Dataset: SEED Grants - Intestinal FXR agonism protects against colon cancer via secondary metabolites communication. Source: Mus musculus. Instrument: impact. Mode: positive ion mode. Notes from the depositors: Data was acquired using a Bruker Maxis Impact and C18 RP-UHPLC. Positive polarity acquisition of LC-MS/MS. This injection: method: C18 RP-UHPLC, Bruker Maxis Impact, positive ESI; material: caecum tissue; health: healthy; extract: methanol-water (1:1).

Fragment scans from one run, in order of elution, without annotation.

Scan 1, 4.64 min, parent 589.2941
589.2990:93 468.2346:24 467.2328:206 466.2278:999 465.2184:376 464.2109:491 462.2814:39 447.2130:27 422.2320:35 421.2308:83 407.2058:28 406.2091:93 405.1986:31 392.1944:82 348.2030:119 346.1863:85 333.1793:53 307.1823:47 301.1467:20 300.1373:38 299.1352:296 273.1182:25

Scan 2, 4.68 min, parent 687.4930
504.2355:19 493.2080:18 373.2704:29 357.2447:41 356.2443:245 355.2407:999 354.2329:41 353.2257:129 338.2517:21 315.1665:21 303.1603:20 283.2048:19 279.2272:51 279.1531:68 268.1713:21 262.1921:29 255.1429:21 245.1262:19 218.0841:18 215.1745:18 204.1284:21 137.0563:32

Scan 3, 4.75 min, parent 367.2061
367.2026:999 357.2048:51 351.2266:45 321.2549:44 294.2056:67 273.1952:45 273.1043:57 197.1310:55 197.0884:62 190.0678:60 189.1087:77 187.1023:53 178.1477:44 170.0435:47 162.1072:47 150.1237:50 147.1149:113 145.1004:129 135.0650:43 126.0655:52 119.0858:89 109.0997:47

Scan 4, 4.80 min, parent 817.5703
391.2783:23 375.2744:16 374.2714:136 373.2681:524 357.2636:30 356.2611:240 355.2578:999 345.2739:15 343.2575:24 338.2506:25 337.2475:106 319.2369:24 313.2118:25 273.1815:17 213.1606:18 207.1347:17 195.1352:12 193.1192:16 181.1195:13 173.1299:18 161.1303:27 159.1147:42

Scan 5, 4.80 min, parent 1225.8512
819.5753:12 818.5721:37 817.5700:79 409.2878:37 392.2819:47 391.2785:199 375.2744:36 374.2714:247 373.2681:999 357.2653:20 356.2611:183 355.2579:747 343.2568:15 338.2513:16 337.2476:55 319.2374:12 313.2113:12 159.1152:12

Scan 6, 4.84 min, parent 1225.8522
818.5729:19 817.5654:50 431.2692:12 409.2924:15 392.2839:31 391.2782:131 375.2769:30 374.2715:195 373.3392:18 373.2690:999 357.2663:26 356.2637:148 355.2579:761 343.2569:18 338.2509:13 337.2475:49 313.2097:12 227.1734:18 215.1756:13 202.1194:11 159.1116:34 136.0717:17

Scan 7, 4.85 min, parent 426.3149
373.2674:104 356.2611:174 355.2574:999 337.2478:331 255.2059:88 241.1929:79 223.1443:88 213.1620:115 207.1333:75 195.1323:87 187.1473:100 185.1289:85 177.1253:81 175.1446:115 173.1303:128 161.1298:177 159.1147:268 147.1150:186 145.0982:93 135.1137:110 133.0989:89 119.0839:89

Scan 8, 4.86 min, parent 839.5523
633.4108:11 632.9066:20 632.3985:28 482.2681:12 450.2787:16 449.2792:48 448.2634:37 447.2648:75 433.2739:36 432.2741:231 431.2707:999 430.2620:60 429.2545:155 428.2424:21 427.2392:18 374.2719:18 373.2699:28 356.2607:25 355.2583:54 351.2062:14

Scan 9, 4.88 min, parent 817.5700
391.2796:47 390.2644:21 389.2619:52 375.2759:25 374.2717:157 373.2681:615 372.2549:29 371.2526:77 357.2637:33 356.2607:250 355.2576:999 354.2458:62 353.2415:195 343.2577:23 338.2509:29 337.2473:155 335.2322:61 319.2348:32 271.1653:35 245.1495:28 161.1308:27 159.1141:61

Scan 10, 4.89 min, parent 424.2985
424.3043:240 422.2847:206 371.2511:230 369.2378:166 355.2582:672 354.2482:188 353.2432:999 351.2281:267 335.2319:338 317.2177:183 307.2344:269 297.1832:170 271.1638:219 245.1485:314 243.1349:367 227.1401:163 183.1123:166 159.1126:204 147.1136:209 145.0982:230 143.0849:233 135.1159:196

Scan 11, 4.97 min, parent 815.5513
405.2567:37 392.2815:34 391.2777:179 389.2611:21 374.2709:119 373.2671:679 371.2510:36 369.2364:18 356.2601:176 355.2567:999 353.2410:46 351.2271:17 343.2560:39 338.2496:30 337.2468:134 335.2314:23 319.2369:34 207.1339:20 199.1436:22 173.1302:21 161.1296:31 159.1145:51

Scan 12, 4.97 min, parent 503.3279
455.3046:264 449.2938:278 421.3046:299 263.1549:201 231.1393:270 229.1533:296 219.1350:352 211.1454:285 203.1412:364 201.1592:404 199.1436:259 197.1348:206 187.1449:686 175.1431:611 173.1298:999 171.1150:295 161.1289:349 159.1135:470 157.0971:233 147.1149:239 145.0986:367 121.0991:338

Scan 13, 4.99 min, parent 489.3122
408.2907:250 407.2874:624 389.2782:243 379.2908:316 215.1397:287 205.1537:446 203.1413:249 201.1605:293 193.1544:899 191.1389:946 187.1442:999 175.1446:736 173.1298:868 161.1301:668 159.1149:442 149.1307:460 147.1132:363 145.0996:256 135.1146:274 121.0985:425 119.0847:252 105.0690:276

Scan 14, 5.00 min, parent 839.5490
511.2908:33 449.2782:44 433.2758:55 432.2725:254 431.3317:18 431.2680:999 430.2592:20 415.3126:19 391.2839:14 367.1711:19 355.2617:30 353.2230:98 352.2103:93 351.2073:662 337.1020:14 333.1989:53 243.1269:14 217.0787:16 207.1271:14 173.1289:16 129.0990:20 120.0800:30

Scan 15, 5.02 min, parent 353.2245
353.2231:999 351.2135:115 337.2537:90 335.2154:91 313.2056:73 292.2213:70 213.1554:118 179.0252:92 177.1212:73 166.0331:72 165.1245:80 163.1500:90 161.1292:78 159.1146:133 157.1009:77 145.0949:80 132.0901:69 131.0838:113 122.0653:83 119.0811:135 105.0670:113 91.0565:81

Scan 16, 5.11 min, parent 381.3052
381.3055:144 364.2845:141 363.2931:758 347.2688:354 346.2678:999 292.2202:333 276.1985:92 275.1945:492 257.1840:332 247.2011:232 229.1904:133 191.1029:91 178.0833:91 177.0874:90 175.1086:189 165.0887:198 163.0721:519 161.0953:121 151.0732:708 145.0959:100 136.0820:100 135.0777:300

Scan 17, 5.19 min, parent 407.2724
356.2601:169 355.2561:999 337.2437:73 273.1782:58 254.1991:83 247.1626:91 245.1499:93 239.1733:65 227.1769:108 227.1365:57 215.1773:99 213.1607:140 199.1453:136 185.1294:104 171.1132:76 161.1273:108 159.1142:185 157.0980:84 147.1155:106 145.0989:168 119.0845:77 105.0673:68

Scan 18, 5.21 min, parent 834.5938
818.5690:12 817.5664:23 799.5592:14 431.2688:31 428.3253:10 427.3187:56 426.3121:223 392.2785:13 391.2774:64 375.2743:31 374.2702:210 373.2664:958 357.2640:36 356.2594:249 355.2564:999 337.2442:32 319.2348:10 245.1491:16 213.1612:13

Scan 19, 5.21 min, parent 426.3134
373.2686:92 357.2607:32 356.2599:267 355.2559:999 337.2458:62 319.2362:33 273.1829:33 261.1816:34 255.2055:36 254.1965:39 247.1632:54 245.1477:61 227.1738:61 213.1594:113 199.1425:48 193.1170:29 173.1291:31 159.1140:65 147.1127:36 145.0992:65 133.0982:42 119.0835:39

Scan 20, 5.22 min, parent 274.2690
274.2682:999 258.2615:54 256.2571:201 230.2400:132 224.1186:118 200.0756:71 199.1441:105 196.0907:81 170.0696:53 163.0471:51 161.1280:52 159.1120:77 154.0893:56 149.1309:110 125.0457:50 123.0676:63 121.0996:143 109.0675:54 107.0836:103 105.0701:103 93.0681:61 89.0808:51

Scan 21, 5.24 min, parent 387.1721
369.1882:21 353.2343:21 351.1849:22 335.2312:23 207.1335:33 199.1092:29 187.1425:41 173.1347:29 163.0752:21 161.1249:39 158.0694:24 147.0783:29 135.0765:36 131.0849:34 121.1011:32 121.0640:167 119.0513:24 106.0743:40 105.1066:21 105.0688:999 103.0530:32 93.0690:124

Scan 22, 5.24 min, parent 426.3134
405.3116:91 373.2626:80 356.2652:230 355.2568:999 354.2507:77 336.2271:79 335.2287:77 273.1754:115 261.1820:116 247.1654:102 227.1736:112 213.1604:120 201.1610:115 199.1413:88 185.1296:139 175.1120:77 161.1311:146 159.1135:171 147.1109:102 135.1132:93 121.0961:107 107.0841:113

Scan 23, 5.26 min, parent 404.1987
267.1198:29 161.0090:16 157.0963:15 148.0655:13 147.0644:30 143.0823:13 129.0516:84 124.9890:14 122.0662:62 121.0629:868 119.0472:60 117.0532:16 111.0419:53 106.0723:100 105.0681:999 103.0539:55 99.0433:19 94.0719:14 93.0689:190 91.0530:61 85.0290:13 83.0487:17

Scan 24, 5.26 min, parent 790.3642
410.1570:16 409.1542:138 404.1984:36 389.1792:41 388.1760:239 387.1722:999 369.1620:34 281.0958:40 268.1200:68 267.1172:443 263.0851:22 249.1078:16 147.0626:176 129.0522:109 122.0657:41 121.0626:461 119.0488:23 111.0411:19 106.0722:66 105.0685:756 103.0505:10 93.0687:17

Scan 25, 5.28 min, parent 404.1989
353.2393:32 335.2292:20 155.0834:19 147.1171:16 147.0661:21 145.1008:17 131.0847:17 129.0521:92 122.0659:72 121.0631:689 119.0839:18 119.0462:44 117.0501:19 111.0412:70 106.0716:123 105.0688:999 103.0509:24 93.0694:191 91.0531:56 85.0286:19 83.0487:21 77.0424:18

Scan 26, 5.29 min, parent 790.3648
545.2814:99 539.2906:269 536.2708:184 517.3042:276 471.3031:142 453.2921:233 435.2773:211 410.1570:330 409.1545:742 404.1964:97 403.2354:169 388.1743:305 387.1733:999 267.1174:713 221.1510:112 187.1401:116 147.0626:332 129.0551:149 122.0699:100 121.0630:514 106.0730:152 105.0688:833

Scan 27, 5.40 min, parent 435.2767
435.2766:400 418.2667:33 417.2657:110 261.2145:27 195.1078:14 175.0914:41 173.1287:14 161.1288:19 140.0505:36 139.0478:999 135.1148:34 133.0995:22 129.0896:14 123.1127:15 121.1008:28 121.0629:19 121.0377:98 111.0812:35 109.0999:14 107.0827:19 93.0682:16 93.0461:18

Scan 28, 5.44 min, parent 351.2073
351.2072:999 349.2959:71 345.1860:67 243.2049:116 227.1330:89 216.0938:74 203.0536:62 199.1471:66 188.1059:66 187.1532:63 176.1193:66 175.1271:73 174.1355:62 170.0018:60 158.1092:79 140.0704:63 135.1226:58 133.0983:66 131.0882:59 107.0860:114 105.0711:90 105.0335:61

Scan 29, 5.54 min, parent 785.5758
471.2466:218 470.2782:108 468.3033:160 374.2687:194 373.2647:157 371.2033:121 359.2099:457 358.2728:412 357.2696:999 356.2579:240 355.2582:451 338.2325:197 337.2341:418 279.2260:149 261.2158:141 261.1798:136 215.1733:103 211.1425:118 198.1295:106 183.1082:102 175.1470:114 136.0732:125

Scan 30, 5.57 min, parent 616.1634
616.1627:999 614.1674:85 601.1363:7 598.1558:6 559.1602:29 558.1543:167 557.1516:405 556.1535:10 555.1559:34 544.1330:5 543.1329:16 499.1400:12 498.1387:42 305.1660:6

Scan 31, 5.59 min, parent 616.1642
616.1633:999 614.1638:58 559.1580:19 558.1557:119 557.1509:438 556.1622:11 555.1581:30 543.1475:6 539.1316:6 499.1366:11 498.1373:26 337.2303:6

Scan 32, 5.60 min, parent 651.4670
479.2666:34 471.3368:27 453.3186:33 435.2194:31 339.2379:32 338.2321:220 338.1715:30 338.0948:27 337.2290:999 337.0965:91 335.2126:102 334.2017:37 330.1428:28 319.2512:26 313.1060:27 273.1422:30 267.2031:27 261.1703:36 257.1021:27 213.1631:29 173.1183:26 110.0945:30

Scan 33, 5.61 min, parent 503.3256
483.2984:257 455.3045:201 439.3152:431 421.3001:476 247.1620:208 233.1489:518 203.1745:420 201.1596:999 199.1447:304 191.1394:282 189.1582:671 187.1438:994 185.1282:570 175.1444:613 173.1290:630 163.1426:193 161.1297:340 159.1140:289 149.0936:291 145.0983:335 133.1008:289 119.0825:390

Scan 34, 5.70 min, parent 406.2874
404.3187:147 372.2531:145 371.2489:558 358.3152:100 354.2441:92 353.2395:348 335.2277:129 331.3018:231 326.2498:150 325.2448:999 307.2379:186 243.1320:101 229.1544:60 213.1597:89 199.1427:115 197.1283:98 185.1258:62 161.1271:71 159.1138:56 147.1143:414 145.0993:125 133.0991:61

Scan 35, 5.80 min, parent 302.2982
302.2984:999 284.2898:270 259.1202:45 258.2739:89 242.1882:51 240.2688:59 238.2457:44 219.0763:57 213.1603:51 205.0437:44 204.8744:44 197.0411:55 193.8271:50 175.1082:60 173.1284:86 165.0853:50 113.9856:61 107.0821:73 106.0872:105 103.0933:60 81.0658:47 80.0559:50

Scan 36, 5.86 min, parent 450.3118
281.2550:280 280.2568:999 197.1297:292 173.1284:248 171.1127:283 169.1001:211 159.1144:555 157.0979:490 155.0809:370 145.0984:544 143.0842:487 135.1132:209 133.0980:227 131.0838:858 129.0663:532 128.0576:240 122.0271:395 121.1002:223 119.0826:441 117.0684:627 107.0827:248 91.0552:404

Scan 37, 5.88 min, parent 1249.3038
1143.9240:54 1106.5657:50 761.3035:49 650.3035:84 633.2831:46 632.2908:120 485.2294:96 414.1849:82 333.1570:47 316.1429:226 299.1628:50 299.1382:73 298.1288:130 227.0963:53 209.0882:179 204.0833:80 200.1343:62 189.1091:56 188.1024:97 187.1033:999 187.0665:55 159.0878:68

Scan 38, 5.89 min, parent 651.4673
523.1241:56 521.2306:55 508.2939:56 493.2900:53 429.2264:57 395.1751:53 346.0874:55 339.2373:76 338.2272:106 337.2291:999 337.0964:218 336.2148:82 335.2133:698 334.2262:100 301.1388:53 299.1226:55 230.1424:63 225.1846:60 189.1599:60 185.1239:54 159.0957:53 147.1125:118

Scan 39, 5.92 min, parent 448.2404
335.2134:213 311.2509:999 280.2570:94 271.1992:190 255.2060:117 251.1732:96 237.2169:117 197.1239:134 185.0892:92 183.1105:163 178.0780:93 175.1371:110 175.1136:105 169.1119:114 161.1333:130 159.1127:211 145.0941:124 141.0673:146 131.0838:92 128.0626:121 121.0999:155 119.0841:124

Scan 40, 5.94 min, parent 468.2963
468.2960:139 449.2409:150 431.2346:171 429.1895:52 411.1783:74 275.1603:58 231.1329:68 203.1751:56 201.1561:57 189.1591:76 187.1446:116 184.0684:999 173.1273:172 161.1297:136 159.1129:114 149.1303:120 147.1137:93 135.1154:108 133.0984:101 119.0846:83 109.1011:67 104.1021:112

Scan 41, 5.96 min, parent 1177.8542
787.5768:12 786.5737:51 785.5719:101 768.5659:12 767.5630:19 393.2893:15 376.2826:36 375.2792:150 373.2639:17 359.2757:29 358.2728:247 357.2694:999 355.2528:13 340.2618:13 339.2593:60

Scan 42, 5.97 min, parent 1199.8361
809.5640:22 808.5566:68 807.5513:154 805.5352:12 439.3457:13 435.2888:11 434.2847:59 433.2809:262 417.2783:45 416.2744:251 415.2709:999 414.2591:146 413.2557:481

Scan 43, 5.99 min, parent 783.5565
375.2766:32 374.2675:65 373.2629:161 359.2774:27 358.2725:223 357.2695:999 356.2576:105 355.2540:389 339.2592:104 338.2464:40 337.2459:127 321.2514:25 319.2311:26 275.1942:25 261.1796:23 247.1610:25 243.2025:26 221.1474:35 215.1748:41 195.1333:33 175.1444:21 161.1276:24

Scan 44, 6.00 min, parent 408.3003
373.2619:161 357.2686:296 356.2595:257 355.2539:999 338.2480:162 337.2435:772 319.2342:174 285.2141:128 261.1772:91 247.1617:83 243.1690:82 227.1749:102 215.1734:78 213.1585:201 211.1422:99 187.1439:82 185.1265:80 159.1133:116 147.1140:128 135.1134:86 133.0990:78 107.0828:80

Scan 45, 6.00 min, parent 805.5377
803.4534:13 752.9089:11 439.3464:19 433.2813:41 429.1847:12 420.2626:11 416.2759:44 415.2709:206 414.2598:204 413.2561:999 413.1700:11 410.3134:10 395.0019:12 375.2698:11 374.2694:11 357.2691:22 355.2565:14 261.1779:17 227.1725:12 202.1587:10 147.1146:12

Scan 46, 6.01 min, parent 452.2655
356.2346:15 355.2305:87 313.2532:16 312.2541:188 311.2500:999 281.2595:31 280.2555:149 237.2156:33 227.1476:26 219.2040:23 212.1251:43 201.1327:16 187.1195:57 173.0172:13 163.1456:16 155.0060:25 149.1277:19 137.1272:17 135.1146:21 121.0998:19 98.9843:15 97.0992:13

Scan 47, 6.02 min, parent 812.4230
440.3487:323 439.3457:999 394.3442:60 393.3409:167 289.2093:82 261.1782:169 249.1775:76 247.1625:332 235.1634:125 217.1897:118 206.1935:73 205.1895:546 203.1734:290 201.1596:208 192.1773:84 191.1748:339 189.1588:167 177.1585:88 159.0256:59 149.1294:127 141.0153:56 137.1286:88

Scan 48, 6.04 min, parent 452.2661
355.2294:16 313.2540:23 312.2537:161 311.2503:999 281.2567:41 280.2561:176 237.2167:42 219.2061:12 216.0601:12 187.1178:13 173.1255:12 173.0155:14 163.1431:11 155.0067:35 149.1299:15 137.1289:13 135.1146:31 125.0946:12 121.0972:37 109.0988:16 98.9818:17 95.0844:15

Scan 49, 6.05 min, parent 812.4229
440.3484:344 439.3458:999 394.3458:62 393.3427:174 289.2062:72 261.1790:186 249.1766:106 248.1687:72 247.1628:346 235.1642:154 217.1896:117 206.1935:74 205.1892:566 203.1741:364 201.1598:214 192.1779:65 191.1745:470 189.1590:127 177.1602:82 149.1288:119 141.0147:61 137.1279:61

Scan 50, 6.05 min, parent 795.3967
440.3505:299 439.3445:837 393.3398:200 263.0357:154 249.1788:497 247.1611:90 245.2209:81 245.0219:173 235.1649:96 221.1844:101 206.1940:82 205.1909:215 204.1785:191 203.1739:999 192.1768:119 191.1743:998 189.1621:196 187.1436:125 177.0361:165 171.0240:92 159.0247:140 141.0157:347

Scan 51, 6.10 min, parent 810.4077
440.3495:426 439.3461:999 393.3418:151 289.2087:82 261.1782:199 249.1761:117 247.1640:328 235.1630:112 217.1886:67 215.1748:95 206.1948:81 205.1904:687 203.1745:265 201.1595:288 191.1736:366 189.1593:179 177.1587:119 175.1444:74 149.1291:149 137.1296:110 121.0991:97 109.0998:69

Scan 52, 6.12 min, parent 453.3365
453.3389:15 312.2555:21 311.2504:172 280.2593:29 279.2231:67 240.0942:19 191.1367:15 184.0700:33 177.1217:40 176.1210:137 175.1189:999 173.1284:20 137.1279:17 133.0983:20 123.1136:15 121.1002:16 119.0807:19 109.0997:25 107.0854:17 97.0999:16 95.0831:69 81.0679:15

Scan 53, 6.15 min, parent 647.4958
386.2645:33 298.2358:40 297.2357:244 281.2364:36 280.2309:120 279.2242:999 262.2210:33 261.2155:237 243.2053:128 209.1476:36 198.0961:26 165.1247:29 161.1284:40 155.1013:31 147.1139:27 135.1144:39 133.0982:25 123.1124:42 119.0825:31 109.0990:33 97.1022:27 95.0828:62

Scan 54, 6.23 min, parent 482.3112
482.3149:123 480.3405:27 464.3017:44 341.3138:36 338.2682:19 312.2525:80 311.2505:437 219.2060:21 211.1998:21 185.0708:67 184.0689:999 155.0074:54 149.1279:20 140.0620:19 135.1122:21 124.9971:84 109.1015:21 105.1079:32 104.1041:187 98.9856:22 93.0690:28 86.0954:40

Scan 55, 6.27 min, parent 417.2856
398.2649:42 335.1797:49 266.2382:80 238.2453:34 237.2150:324 184.0471:39 173.1309:60 163.0679:43 156.0732:999 145.0572:294 139.0882:42 139.0426:37 135.1160:56 133.0964:42 127.0483:38 121.0647:63 116.0327:100 113.0798:36 111.1157:49 110.0697:950 106.0486:81 93.0414:83

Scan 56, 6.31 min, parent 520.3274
520.3252:117 502.3157:38 337.2669:28 258.1042:22 185.0729:49 184.0688:999 124.9970:50 104.1048:131 86.0964:22

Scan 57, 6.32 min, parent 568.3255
568.3246:141 551.3162:13 550.3187:27 508.2349:65 507.2348:132 491.2421:11 338.1012:10 258.0994:20 245.1532:11 199.0314:14 187.1385:14 186.0750:11 185.0710:46 184.0688:999 146.9785:24 124.9968:40 118.0831:10 104.1066:119 86.0961:32

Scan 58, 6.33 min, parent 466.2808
327.2704:11 326.2683:213 325.2652:999 295.2746:31 294.2716:145 251.2307:20 233.2197:22 216.0561:12 198.0475:12 191.1760:10 173.0177:18 155.0069:32 149.1317:13 135.1135:26 124.0121:13 121.0974:13 107.0825:22 98.9828:21

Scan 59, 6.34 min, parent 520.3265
520.3275:100 503.3110:14 502.3204:42 461.1817:10 337.2654:24 258.1029:20 185.0710:51 184.0689:999 163.0096:11 145.0995:16 124.9975:57 104.1048:160 95.0822:11 86.0973:28

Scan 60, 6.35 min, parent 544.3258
544.3233:122 542.2890:37 541.2973:17 526.3097:49 513.3038:18 483.2412:38 481.3189:15 461.1755:23 346.1587:15 272.1272:16 258.0971:24 255.2228:17 203.1706:17 185.1328:23 185.0722:47 184.0688:999 124.9959:16 109.0954:13 105.1123:22 104.1049:112 95.0849:23 86.0944:27

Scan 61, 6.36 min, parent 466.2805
327.2714:42 326.2673:152 325.2649:999 295.2717:37 294.2719:177 251.2282:21 234.2243:16 233.2219:13 198.0471:15 184.0644:13 173.0214:26 161.0959:13 155.0087:27 150.1280:16 149.1259:14 139.1075:22 135.1109:16 121.0974:21 109.0983:27 98.9818:22 95.0792:20 93.0681:26

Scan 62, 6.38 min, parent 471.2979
439.3099:681 421.2991:396 411.3159:541 393.3046:253 355.2542:254 299.2506:384 233.1472:387 231.1300:274 227.1732:223 207.1693:293 201.1562:259 199.1433:319 193.1529:297 189.1587:656 187.1426:570 185.1263:255 177.1580:295 175.1441:243 173.1279:468 161.1287:536 149.0927:999 119.0816:276

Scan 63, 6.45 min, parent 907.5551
836.4249:37 710.3649:36 498.2565:46 477.2690:96 476.2593:226 456.2832:54 455.2919:92 454.2804:750 453.2829:67 437.2739:114 436.2724:283 433.2191:121 394.2294:32 393.2296:117 339.2781:34 315.2627:40 314.2696:187 313.2643:999 283.2914:30 282.2683:36 216.0578:80 120.0814:50
